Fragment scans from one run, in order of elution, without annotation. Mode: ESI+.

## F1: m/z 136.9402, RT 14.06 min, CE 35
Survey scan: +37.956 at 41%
- > 10 %: 79.968, 81.070, 83.967

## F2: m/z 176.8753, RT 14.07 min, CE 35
- > 10 %: 55.972, 97.095, 146.872, 176.876

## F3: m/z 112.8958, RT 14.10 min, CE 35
- > 10 %: 53.016, 72.032, 112.896

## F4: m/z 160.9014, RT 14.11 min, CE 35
- > 10 %: 65.938, 76.942, 107.551, 117.717, 121.382, 131.338, 132.319, 160.902

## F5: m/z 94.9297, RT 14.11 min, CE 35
- > 10 %: 57.691, 58.868, 59.884, 67.959, 71.655, 71.855, 89.723, 94.930

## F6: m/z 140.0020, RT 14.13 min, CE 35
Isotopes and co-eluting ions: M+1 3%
- > 10 %: 57.853, 69.034, 88.348, 102.997, 116.758

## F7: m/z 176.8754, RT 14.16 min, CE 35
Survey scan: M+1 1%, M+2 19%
- > 10 %: 51.774, 65.443, 72.564, 77.351, 92.583, 105.177, 128.120, 173.523, 173.533, 173.548, 176.876

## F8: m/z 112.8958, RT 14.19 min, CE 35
- > 10 %: 54.004, 57.890, 70.065, 78.094, 102.051, 112.896

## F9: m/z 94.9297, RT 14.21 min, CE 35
- > 10 %: 52.711, 60.897, 61.767

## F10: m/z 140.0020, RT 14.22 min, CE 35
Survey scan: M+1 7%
- > 10 %: 54.597, 61.574, 69.034, 69.760, 80.365, 80.400

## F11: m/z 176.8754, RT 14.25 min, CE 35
- > 10 %: 52.379, 52.727, 53.952, 57.445, 65.436, 65.693, 97.759, 97.787, 99.615, 107.831, 156.624, 176.876

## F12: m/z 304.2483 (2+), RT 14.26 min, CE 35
- > 10 %: 69.070, 111.117, 112.896, 199.170
- ≤ 10 %: 57.159, 62.323, 62.425, 81.412, 81.725, 114.893, 127.303, 151.208, 165.019, 173.547, 184.666, 271.807, 275.193, 311.572, 336.823, 347.977, 368.646

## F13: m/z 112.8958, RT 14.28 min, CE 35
- > 10 %: 65.199, 65.790, 72.399, 100.275, 104.364

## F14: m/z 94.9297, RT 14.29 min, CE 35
- > 10 %: 50.929, 57.522, 60.794, 65.108, 71.377, 88.794

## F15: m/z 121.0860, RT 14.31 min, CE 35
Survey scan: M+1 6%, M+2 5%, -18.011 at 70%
- > 10 %: 83.212

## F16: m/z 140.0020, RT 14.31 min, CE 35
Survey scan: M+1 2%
- > 10 %: 54.000, 56.965, 69.034, 76.020, 106.021

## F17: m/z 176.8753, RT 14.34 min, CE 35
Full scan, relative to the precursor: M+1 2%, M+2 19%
- > 10 %: 70.076, 79.040, 103.058, 143.875, 176.876

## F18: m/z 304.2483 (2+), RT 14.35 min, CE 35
- > 10 %: 69.070, 111.117, 173.535, 199.170
- ≤ 10 %: 55.055, 55.330, 61.887, 68.386, 76.354, 83.086, 101.757, 111.781, 112.896, 114.893, 129.306, 133.148, 157.065, 198.064, 211.097, 223.335, 271.262, 295.738, 309.979, 363.788, 378.189, 426.028, 480.470, 553.170

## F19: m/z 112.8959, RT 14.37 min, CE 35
- > 10 %: 78.006, 100.861, 112.896

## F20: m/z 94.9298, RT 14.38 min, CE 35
- > 10 %: 50.749, 61.097, 69.519, 88.708, 94.930

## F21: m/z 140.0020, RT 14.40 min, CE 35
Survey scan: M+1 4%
- > 10 %: 69.034, 103.091, 117.149

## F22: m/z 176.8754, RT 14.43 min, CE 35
- > 10 %: 54.894, 88.021, 128.142, 176.876

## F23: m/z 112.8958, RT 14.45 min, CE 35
- > 10 %: 55.483, 59.479, 68.439, 69.132, 71.063, 80.547, 85.712, 93.545, 101.421, 112.896

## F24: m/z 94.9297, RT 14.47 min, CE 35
- > 10 %: 50.759, 56.950, 58.126, 58.174, 59.671, 61.453, 62.282, 84.509, 85.602, 94.930

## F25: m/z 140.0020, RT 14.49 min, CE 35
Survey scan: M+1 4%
- > 10 %: 54.714, 55.466, 65.226, 69.034, 76.331, 77.612, 88.231, 92.478, 95.566, 104.548, 125.818

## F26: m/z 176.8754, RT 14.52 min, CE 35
- > 10 %: 64.046, 77.888, 92.922, 93.086, 111.079, 149.024, 176.876

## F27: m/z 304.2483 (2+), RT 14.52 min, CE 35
- > 10 %: 69.070, 111.117, 199.170
- ≤ 10 %: 51.768, 54.739, 55.055, 60.020, 62.906, 82.526, 85.988, 103.534, 104.214, 112.896, 114.893, 117.857, 173.547, 192.258, 211.443, 232.199, 238.305, 264.214, 324.843

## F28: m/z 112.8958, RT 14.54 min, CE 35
- > 10 %: 86.521, 89.902, 95.540

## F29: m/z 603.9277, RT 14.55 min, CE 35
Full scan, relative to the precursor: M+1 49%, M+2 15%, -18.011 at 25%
- > 10 %: 98.136, 161.091, 176.876, 265.326, 277.709, 301.255, 503.849, 561.919, 562.922, 576.595, 585.272

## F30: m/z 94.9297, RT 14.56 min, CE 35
- > 10 %: 54.114, 61.304, 63.205, 64.841, 84.466

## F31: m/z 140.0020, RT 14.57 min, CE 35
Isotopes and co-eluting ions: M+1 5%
- > 10 %: 51.054, 61.913, 63.001, 69.034, 76.876, 128.146, 134.835

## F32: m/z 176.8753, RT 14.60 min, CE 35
- > 10 %: 50.277, 52.179, 57.911, 66.733, 93.165, 172.689, 176.876

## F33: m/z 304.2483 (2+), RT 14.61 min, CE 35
- > 10 %: 69.070, 111.117, 112.896, 199.170
- ≤ 10 %: 55.055, 62.467, 69.324, 73.922, 82.836, 101.689, 135.263, 196.970, 266.485, 394.756, 440.415, 441.120, 469.848, 489.913

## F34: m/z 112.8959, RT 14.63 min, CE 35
- > 10 %: 50.093, 92.124

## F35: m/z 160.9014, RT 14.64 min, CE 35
- > 10 %: 53.944, 99.080, 102.862, 112.083, 128.082, 160.902

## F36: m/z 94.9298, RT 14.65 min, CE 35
- > 10 %: 65.239, 71.581, 72.612, 79.124, 82.516, 84.519

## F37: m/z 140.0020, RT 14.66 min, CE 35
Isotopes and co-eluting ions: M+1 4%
- > 10 %: 69.034, 73.914, 77.964, 98.976, 101.126, 102.054, 120.950, 135.984

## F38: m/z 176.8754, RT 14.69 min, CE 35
- > 10 %: 52.165, 54.089, 58.646, 59.408, 67.877, 69.075, 69.259, 76.409, 91.983, 128.601, 173.547, 173.726, 174.690, 176.876

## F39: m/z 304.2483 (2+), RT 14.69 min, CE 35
- > 10 %: 69.070, 111.117, 199.170
- ≤ 10 %: 82.713, 86.951, 96.377, 97.028, 100.111, 100.877, 102.622, 109.865, 112.896, 114.894, 127.462, 127.996, 129.136, 138.297, 172.338, 173.549, 194.137, 213.047, 291.051, 309.713, 411.266, 476.902

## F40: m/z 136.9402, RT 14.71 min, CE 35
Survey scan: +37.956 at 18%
- > 10 %: 62.959, 73.924, 81.070, 95.003, 95.086, 111.931

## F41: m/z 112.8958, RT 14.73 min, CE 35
- > 10 %: 51.670, 52.472, 59.411, 60.354, 60.725, 62.337, 62.732, 63.700, 70.115, 71.252, 73.300, 84.178, 88.178, 112.896

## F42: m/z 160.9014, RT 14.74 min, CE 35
- > 10 %: 51.043, 57.915, 68.066, 78.965, 103.081, 104.059, 127.011, 135.872, 146.100, 160.902

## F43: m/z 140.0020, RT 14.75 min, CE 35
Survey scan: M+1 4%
- > 10 %: 53.192, 64.447, 66.469, 69.034, 99.540, 100.422

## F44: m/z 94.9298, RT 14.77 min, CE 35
- > 10 %: 53.121, 67.682, 78.400

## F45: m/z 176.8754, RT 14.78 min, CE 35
- > 10 %: 53.931, 57.224, 57.575, 59.392, 59.653, 68.589, 76.310, 77.145, 88.253, 135.652, 148.463, 150.436, 155.688, 173.546, 176.876

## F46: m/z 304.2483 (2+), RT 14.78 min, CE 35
- > 10 %: 69.070, 111.117, 112.896, 199.170
- ≤ 10 %: 52.992, 62.379, 64.481, 64.901, 66.913, 69.635, 75.938, 83.086, 111.363, 114.893, 160.270, 172.645, 173.547, 188.106, 191.737, 192.462, 198.620, 223.630, 231.542, 251.963

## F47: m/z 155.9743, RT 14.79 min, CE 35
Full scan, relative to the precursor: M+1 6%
- > 10 %: 75.894, 110.072, 114.092, 121.020, 126.145, 127.104

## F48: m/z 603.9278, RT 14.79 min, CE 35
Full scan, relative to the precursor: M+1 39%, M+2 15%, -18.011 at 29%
- > 10 %: 55.051, 72.038, 107.955, 126.079, 349.015, 396.245, 400.714, 470.726, 542.926, 561.921

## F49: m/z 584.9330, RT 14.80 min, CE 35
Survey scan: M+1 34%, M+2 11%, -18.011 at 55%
- > 10 %: 51.051, 112.896, 147.818, 149.976, 149.991, 149.999, 176.876, 263.705, 340.891, 341.102, 363.758, 447.268

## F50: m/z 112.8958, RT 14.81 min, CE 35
- > 10 %: 50.789, 53.858, 62.872, 65.664, 82.327, 111.000, 112.896

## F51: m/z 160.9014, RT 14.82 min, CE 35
- > 10 %: 51.399, 55.807, 62.731, 64.429, 65.389, 109.721, 137.615, 160.902

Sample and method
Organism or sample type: Vibrio cholerae
Acquired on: Thermo Fusion Orbitrap
Method: hilic pos
Strain: N16961 background
Material: bacterial cells
Sample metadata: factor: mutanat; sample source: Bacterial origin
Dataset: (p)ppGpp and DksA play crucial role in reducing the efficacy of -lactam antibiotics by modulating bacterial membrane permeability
